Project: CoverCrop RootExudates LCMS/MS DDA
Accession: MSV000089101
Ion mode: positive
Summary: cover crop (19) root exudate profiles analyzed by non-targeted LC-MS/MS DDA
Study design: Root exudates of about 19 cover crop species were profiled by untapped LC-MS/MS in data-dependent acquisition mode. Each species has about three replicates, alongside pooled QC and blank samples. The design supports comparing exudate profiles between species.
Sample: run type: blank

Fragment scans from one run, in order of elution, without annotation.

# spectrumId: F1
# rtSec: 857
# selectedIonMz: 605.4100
Product m/z,Intensity [%]
339.2541,100
551.3319,79
493.2728,69
255.1684,64
124.0890,57
190.9691,55
524.9119,48
240.9472,45
487.1909,45

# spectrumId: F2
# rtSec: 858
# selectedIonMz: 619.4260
Product m/z,Intensity [%]
619.4175,100
540.7379,43
557.3613,30
364.3702,27
561.4116,22
607.9737,21
273.2563,19
608.8492,19

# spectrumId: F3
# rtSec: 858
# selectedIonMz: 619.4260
Product m/z,Intensity [%]
139.0436,100
444.8431,92
531.8448,75
242.1225,72
537.9507,72
521.3093,69
581.3740,67
399.1953,64
366.3275,58
579.0087,56
364.3552,50

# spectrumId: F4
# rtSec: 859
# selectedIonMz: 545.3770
Product m/z,Intensity [%]
545.3849,100
300.8359,34
87.0394,28
105.0843,23
500.2984,16
130.0359,13
377.0344,13
444.1245,13
499.2820,13
107.0774,12

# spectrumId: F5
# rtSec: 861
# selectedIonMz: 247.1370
Product m/z,Intensity [%]
124.0889,100
148.0887,14
207.0338,13
141.0099,6
231.1161,6
126.0473,4
202.0495,4
125.0934,4

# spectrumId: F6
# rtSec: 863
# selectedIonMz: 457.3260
Product m/z,Intensity [%]
440.8265,100
399.3076,89
315.1477,78
400.9890,78
275.1186,70
416.9774,67

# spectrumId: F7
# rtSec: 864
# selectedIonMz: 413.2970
Product m/z,Intensity [%]
413.2966,100
372.1642,17
187.0096,15
109.1041,12
189.0145,11

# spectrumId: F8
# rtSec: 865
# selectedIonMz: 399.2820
Product m/z,Intensity [%]
399.2793,100
194.1418,42
147.0072,40
368.7159,37
150.0975,35
106.0635,29
310.2679,29

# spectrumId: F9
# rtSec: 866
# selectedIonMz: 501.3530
Product m/z,Intensity [%]
277.1597,100
295.1693,88
501.3498,62
461.1564,59
135.0907,43
247.1077,43
188.9353,35
415.0307,35
417.2231,35
261.9210,31
326.9587,29
135.0731,28
483.2650,28

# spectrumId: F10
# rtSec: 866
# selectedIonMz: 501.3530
Product m/z,Intensity [%]
295.1704,100
281.0532,22
237.1398,18
143.0903,16
172.1174,15
133.0659,15
412.3770,15
390.1782,14
135.0802,12
298.7548,12
453.0730,12

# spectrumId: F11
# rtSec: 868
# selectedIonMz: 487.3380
Product m/z,Intensity [%]
446.4293,100
344.8367,94
469.2197,75
208.1397,63
442.1991,59
478.9629,56

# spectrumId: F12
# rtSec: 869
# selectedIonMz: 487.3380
Product m/z,Intensity [%]
401.3124,100
315.1463,88
323.8114,83

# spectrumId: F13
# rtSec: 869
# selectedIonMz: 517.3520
Product m/z,Intensity [%]
436.1151,100
393.9443,80
207.1808,67
291.0912,60

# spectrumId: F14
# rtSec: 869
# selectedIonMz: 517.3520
Product m/z,Intensity [%]
135.0810,100
62.9852,88
260.1254,85
499.2497,73
107.0745,69
361.0533,69

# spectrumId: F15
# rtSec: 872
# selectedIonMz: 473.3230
Product m/z,Intensity [%]
362.1927,100
429.2669,92
390.9464,87
390.9607,83
306.1147,79

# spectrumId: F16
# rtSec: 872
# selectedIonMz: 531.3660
Product m/z,Intensity [%]
507.3195,100
417.3436,39
493.7663,33
109.0989,32
115.9886,26
503.3083,26
485.3071,25
265.1728,22

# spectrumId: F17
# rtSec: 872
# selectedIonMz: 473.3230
Product m/z,Intensity [%]
433.2945,100
428.2358,61
357.1451,55
389.0702,55

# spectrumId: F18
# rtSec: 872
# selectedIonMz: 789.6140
Product m/z,Intensity [%]
461.3076,100
685.5024,80
646.2650,61
743.5615,54
713.5401,50
712.6425,48
695.5833,43
546.4567,41
603.3904,41
727.4543,39

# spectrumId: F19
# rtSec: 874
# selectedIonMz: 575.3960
Product m/z,Intensity [%]
153.0997,100
293.1321,85
104.9968,74
503.1942,74
337.0373,72
135.1301,63
355.0475,52
301.1058,50
303.9243,41
89.0559,39
467.2855,39
515.3057,39

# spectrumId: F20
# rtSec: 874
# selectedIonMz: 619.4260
Product m/z,Intensity [%]
519.2023,100
616.8212,48
459.8588,41
239.1497,31
421.1125,31

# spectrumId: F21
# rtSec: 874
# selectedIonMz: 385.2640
Product m/z,Intensity [%]
217.0417,100
344.2325,90
142.0847,40
345.1266,40
371.2057,36

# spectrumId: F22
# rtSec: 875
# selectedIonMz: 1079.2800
Product m/z,Intensity [%]
1079.2943,100
615.2941,17
658.0583,15
1011.3516,12
321.1640,11

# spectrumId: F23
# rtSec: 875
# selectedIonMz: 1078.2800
Product m/z,Intensity [%]
1078.2887,100
278.2458,15
371.1006,13
361.0817,12
943.9695,12

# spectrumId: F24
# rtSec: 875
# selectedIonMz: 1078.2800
Product m/z,Intensity [%]
1078.2903,100
811.9734,15
1060.6010,13
395.8357,12
221.0926,11
323.1898,11
740.8559,10
815.7362,10
1043.2812,10
285.0340,9
884.7950,9

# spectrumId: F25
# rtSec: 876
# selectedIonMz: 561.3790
Product m/z,Intensity [%]
561.3723,100
240.0931,79
531.5991,70
441.1299,38
447.9528,36
196.0166,32
210.1201,32
515.4171,32

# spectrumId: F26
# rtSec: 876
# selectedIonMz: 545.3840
Product m/z,Intensity [%]
337.1423,100
87.0420,75
369.1627,75
214.1318,71
528.3068,71
479.1766,68
537.3833,68
376.1891,64

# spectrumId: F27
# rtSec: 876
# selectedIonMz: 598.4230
Product m/z,Intensity [%]
554.3303,100
550.3914,43
382.9779,27
369.2459,24
409.1664,24
343.1543,22
463.0582,20

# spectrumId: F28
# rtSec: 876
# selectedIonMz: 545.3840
Product m/z,Intensity [%]
454.2764,100
337.2351,89
505.2826,87
333.1699,56
289.1360,49
272.7897,40
444.9585,40

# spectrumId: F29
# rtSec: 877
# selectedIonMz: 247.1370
Product m/z,Intensity [%]
124.0891,100
124.0987,15
148.0890,14
83.0685,11
125.0866,5

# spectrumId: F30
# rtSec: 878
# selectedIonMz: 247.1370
Product m/z,Intensity [%]
124.0907,100
148.0868,19
207.0334,12
165.1440,9
107.0596,7
66.0346,6
165.1103,5
121.0700,4
191.1348,4
92.8657,4

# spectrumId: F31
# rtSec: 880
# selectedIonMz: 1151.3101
Product m/z,Intensity [%]
1151.3065,100
727.8383,22
259.0889,12
657.1829,11
273.1400,10
374.1180,9
1100.2440,9
375.1025,8
745.4621,8

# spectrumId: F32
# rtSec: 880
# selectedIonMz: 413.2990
Product m/z,Intensity [%]
197.0806,100
285.0773,93
189.0586,87
165.0493,83
193.1104,70
109.1009,63
372.1602,60

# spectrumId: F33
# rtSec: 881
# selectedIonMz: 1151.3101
Product m/z,Intensity [%]
790.6880,100
658.7533,77
505.1346,69
1111.9945,69
1133.9160,69
301.0337,60
230.1421,57
371.1138,51
758.7493,51

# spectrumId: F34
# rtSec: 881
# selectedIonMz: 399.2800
Product m/z,Intensity [%]
107.9605,100
176.0450,100
137.0571,91
277.1640,91
298.8533,91
218.1062,83
265.0483,83
399.2765,83
358.1511,78

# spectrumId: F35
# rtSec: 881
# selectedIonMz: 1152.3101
Product m/z,Intensity [%]
765.6678,100
653.3885,90
1118.2771,90

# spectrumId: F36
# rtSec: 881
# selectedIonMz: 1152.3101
Product m/z,Intensity [%]
1152.3127,100
1134.8927,17
885.9507,15

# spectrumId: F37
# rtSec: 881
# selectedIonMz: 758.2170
Product m/z,Intensity [%]
281.0527,100
429.0872,37
503.1158,36
503.1017,30
355.0674,23
282.0583,22
341.0169,14
758.2207,13
342.0103,13
430.0865,13
117.0945,10
504.1079,10
505.0931,10
473.8592,10
221.0900,10
415.0367,10
415.0603,9
609.8570,8

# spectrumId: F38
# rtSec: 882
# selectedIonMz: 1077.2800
Product m/z,Intensity [%]
1077.2662,100
506.1546,3
373.1051,3
373.0924,2
283.0441,2
920.8057,2
717.4656,2
431.0866,2
124.0993,2
687.3311,1
814.2980,1
369.1254,1
748.3359,1
431.0769,1
544.4318,1
372.0985,1
698.6686,1
223.0831,1

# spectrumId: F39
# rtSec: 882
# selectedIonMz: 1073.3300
Product m/z,Intensity [%]
371.1007,100
445.1270,66
429.1025,32
355.0677,31
1073.3373,29
372.1031,26
373.1103,26
281.0464,26
356.0801,17
430.1107,16
446.1246,15
429.0804,14
519.1503,13
521.1531,13
221.0860,12
342.0143,12
430.0952,11
446.1113,11

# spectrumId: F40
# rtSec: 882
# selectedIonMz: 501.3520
Product m/z,Intensity [%]
117.0925,100
439.3804,95
295.1820,93
296.1807,85
378.0972,63
461.4049,59
295.1599,54
277.1712,49
207.0273,44
305.1501,44

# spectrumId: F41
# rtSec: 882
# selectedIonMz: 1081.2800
Product m/z,Intensity [%]
1081.2876,100
1041.8444,12
1066.6960,9
592.9374,8
1039.8778,7

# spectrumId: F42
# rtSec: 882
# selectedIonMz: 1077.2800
Product m/z,Intensity [%]
902.0897,100
431.0885,77
431.1026,56
992.0396,52
1059.0166,42
357.0763,40
592.4099,37
375.1049,36
1049.3600,36
944.1577,33
1056.8650,33
811.9799,31
725.3137,30
359.0707,29
493.2338,29
1056.7594,29
371.0957,27
373.1007,27

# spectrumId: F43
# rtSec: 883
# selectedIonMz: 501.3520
Product m/z,Intensity [%]
295.1827,100
461.9552,40
280.9820,32
228.0907,31
473.8385,28
245.1200,26
437.0743,26
295.1675,23
415.1518,23
456.2933,22
470.1774,21
119.0473,19
273.0919,19
369.1775,19

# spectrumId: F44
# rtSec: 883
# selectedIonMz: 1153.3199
Product m/z,Intensity [%]
1153.3218,100
775.2438,20
651.4071,17
935.0035,17
444.3103,16

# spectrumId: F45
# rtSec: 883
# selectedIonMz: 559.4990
Product m/z,Intensity [%]
263.1718,100
472.3514,73
498.4896,73
217.1860,67
549.9160,67
478.3652,64
304.9843,61
417.1472,61
151.0981,55

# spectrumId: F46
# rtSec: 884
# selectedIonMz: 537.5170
Product m/z,Intensity [%]
282.2818,100
299.3130,45
299.3003,23
282.2966,16
281.2958,15
300.3088,9
254.2513,8
281.3119,8
282.1832,6
265.1466,5
271.2804,5
327.3189,5
389.2509,5
158.9943,4

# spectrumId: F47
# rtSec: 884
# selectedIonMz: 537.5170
Product m/z,Intensity [%]
282.2759,100
299.3100,43
282.2920,19
281.2897,16
300.3073,15
283.2825,15
281.3041,14
282.3034,8
271.2770,7
300.3219,6
519.5364,6
179.0010,5
258.9921,5
212.1071,5
310.3058,4
519.5491,4

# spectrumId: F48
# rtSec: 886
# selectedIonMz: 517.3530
Product m/z,Intensity [%]
181.0307,100
273.1111,96
289.1209,93
434.9586,85
91.0498,74
131.0447,74
295.0068,74
168.9905,67
393.1628,67
490.2747,67

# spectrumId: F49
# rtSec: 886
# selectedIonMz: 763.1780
Product m/z,Intensity [%]
763.1827,100
599.6546,9
510.3337,9
490.2716,8
408.2920,6
544.1234,5
467.2407,5
722.9903,5
506.1115,4

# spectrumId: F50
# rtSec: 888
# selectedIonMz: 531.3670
Product m/z,Intensity [%]
231.0743,100
529.7930,49
521.3634,47
455.9045,44
421.7543,40

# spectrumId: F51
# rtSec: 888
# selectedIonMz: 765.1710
Product m/z,Intensity [%]
765.1635,100
296.1026,47
283.0517,34
251.1731,32
562.3618,28
286.0543,26
340.9366,26
308.2691,25
729.5244,25
159.1383,23
228.9620,23
433.0732,21
636.9950,21
730.5046,21

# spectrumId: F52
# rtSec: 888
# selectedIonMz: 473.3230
Product m/z,Intensity [%]
274.1323,100
303.1548,57
231.0649,55
131.0674,50
245.9968,50
249.1086,50
446.2382,48
447.2581,43

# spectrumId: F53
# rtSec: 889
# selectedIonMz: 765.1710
Product m/z,Intensity [%]
753.1813,100
283.0481,86
185.0945,82
719.5472,48
431.2648,45
185.1158,41
642.9507,41

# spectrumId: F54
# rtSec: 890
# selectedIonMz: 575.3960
Product m/z,Intensity [%]
393.9283,100
300.9654,94
273.1095,80
224.1734,74
417.1665,71
564.6011,71
195.1171,63
269.0760,57
305.1343,57
549.2684,54

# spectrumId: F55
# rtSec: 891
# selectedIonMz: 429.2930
Product m/z,Intensity [%]
179.0751,100
143.1225,72
207.0308,67
384.2458,64
389.2465,61
228.1362,58
177.0920,53
305.1649,50

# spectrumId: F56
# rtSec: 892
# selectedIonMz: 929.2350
Product m/z,Intensity [%]
929.2314,100
431.1002,11
309.2594,7
524.4111,5
884.7671,4
600.9772,4
373.0965,3
620.9058,3

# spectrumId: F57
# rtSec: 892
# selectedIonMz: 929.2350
Product m/z,Intensity [%]
929.2234,100
912.6176,3
914.7960,3
487.3797,3
373.0988,3
912.6486,2
719.1010,2
744.5801,2
883.7441,2
430.0979,2
583.7009,2
854.5188,2

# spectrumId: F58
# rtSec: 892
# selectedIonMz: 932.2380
Product m/z,Intensity [%]
932.2304,100
848.2276,12
597.9796,7
624.9799,3
782.8694,3
926.6431,3
663.5097,3
779.6624,3
366.9480,3
744.0934,3

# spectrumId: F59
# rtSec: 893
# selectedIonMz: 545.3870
Product m/z,Intensity [%]
545.3866,100
233.9141,16
454.2567,16
317.0598,13
401.2501,13
517.3122,13
103.9886,12
291.1126,12

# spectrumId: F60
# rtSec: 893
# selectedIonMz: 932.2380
Product m/z,Intensity [%]
763.5225,100
615.3652,74
666.0612,71
565.3051,53

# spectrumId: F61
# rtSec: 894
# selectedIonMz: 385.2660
Product m/z,Intensity [%]
133.1019,100
126.9979,68
170.8964,56
207.1354,46
326.9753,42
217.0382,38
368.2253,38
326.2223,36
341.0201,36

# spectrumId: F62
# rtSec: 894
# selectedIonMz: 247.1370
Product m/z,Intensity [%]
124.0886,100
148.0867,20
207.0351,17
165.1454,10
191.0011,9
207.0446,8
189.1202,6
141.0099,5
165.1394,5
150.0427,4

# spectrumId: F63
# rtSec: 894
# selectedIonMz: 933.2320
Product m/z,Intensity [%]
933.2263,100
615.8076,6
879.7417,4
850.9677,3
872.9519,2
255.0216,2
297.2114,2
455.8489,2
865.5592,2
871.0697,2

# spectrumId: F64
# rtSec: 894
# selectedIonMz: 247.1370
Product m/z,Intensity [%]
124.0871,100
107.0707,15
148.0877,14
125.0859,10
209.0202,6

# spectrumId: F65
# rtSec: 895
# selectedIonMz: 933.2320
Product m/z,Intensity [%]
933.2211,100
495.3671,4
436.9725,3
345.2794,2
787.5876,2
540.8837,2
804.5857,2
892.9460,2
744.6304,2
802.9992,2
917.0428,2
357.0747,2
627.8398,2
769.0987,2

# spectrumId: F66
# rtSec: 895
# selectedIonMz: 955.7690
Product m/z,Intensity [%]
955.7568,100
721.4556,2
658.5142,2
752.1407,2
874.9218,2
630.4073,2
755.0128,2
925.4771,1
447.1208,1
910.6575,1
433.0938,1
928.3353,1
373.1245,1
775.3189,1
875.9398,1

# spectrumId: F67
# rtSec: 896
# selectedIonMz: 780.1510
Product m/z,Intensity [%]
780.1542,100
551.1868,12
316.0722,9
766.4977,9
706.4024,7
243.9388,5
319.1511,5

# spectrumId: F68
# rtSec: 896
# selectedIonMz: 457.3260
Product m/z,Intensity [%]
287.1285,100
360.9734,93
448.7456,76
449.6820,69
275.1052,66
300.0740,66
322.9723,66
271.1929,62
295.1760,62

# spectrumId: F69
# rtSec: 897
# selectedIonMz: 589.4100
Product m/z,Intensity [%]
589.4017,100
533.3336,9
309.1058,7
250.8916,7
165.0884,5
504.3700,5
567.4572,5

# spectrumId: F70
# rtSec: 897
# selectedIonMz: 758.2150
Product m/z,Intensity [%]
281.0514,100
429.0900,48
503.1090,48
504.1089,18
341.0204,16
221.0879,16
355.0719,14
282.0517,13
430.0932,12
415.0362,10
147.0670,6
207.0385,5
282.0648,4

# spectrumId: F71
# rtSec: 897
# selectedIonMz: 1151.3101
Product m/z,Intensity [%]
1151.3186,100
374.1074,22
371.1151,22
990.1987,20
573.9150,19
717.4615,17
298.0844,13
446.1165,13
505.1025,13
506.1053,13
520.1448,13
863.9266,13

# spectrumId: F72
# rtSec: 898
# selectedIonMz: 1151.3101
Product m/z,Intensity [%]
1123.7961,100
1013.8820,81
1037.1414,71
281.0604,65
1116.3342,61
905.2014,58

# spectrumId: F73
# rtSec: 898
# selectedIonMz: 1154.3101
Product m/z,Intensity [%]
359.8527,100
955.7992,71
1138.1860,71
880.9179,68
1132.5691,64

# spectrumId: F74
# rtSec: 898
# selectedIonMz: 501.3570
Product m/z,Intensity [%]
295.1756,100
357.1626,73
178.1370,34
454.3406,26
499.4041,22
341.2727,21
281.0489,19
135.0764,18
304.2089,18
305.1565,17
341.0175,17
206.1180,16
247.0559,16
277.1597,16
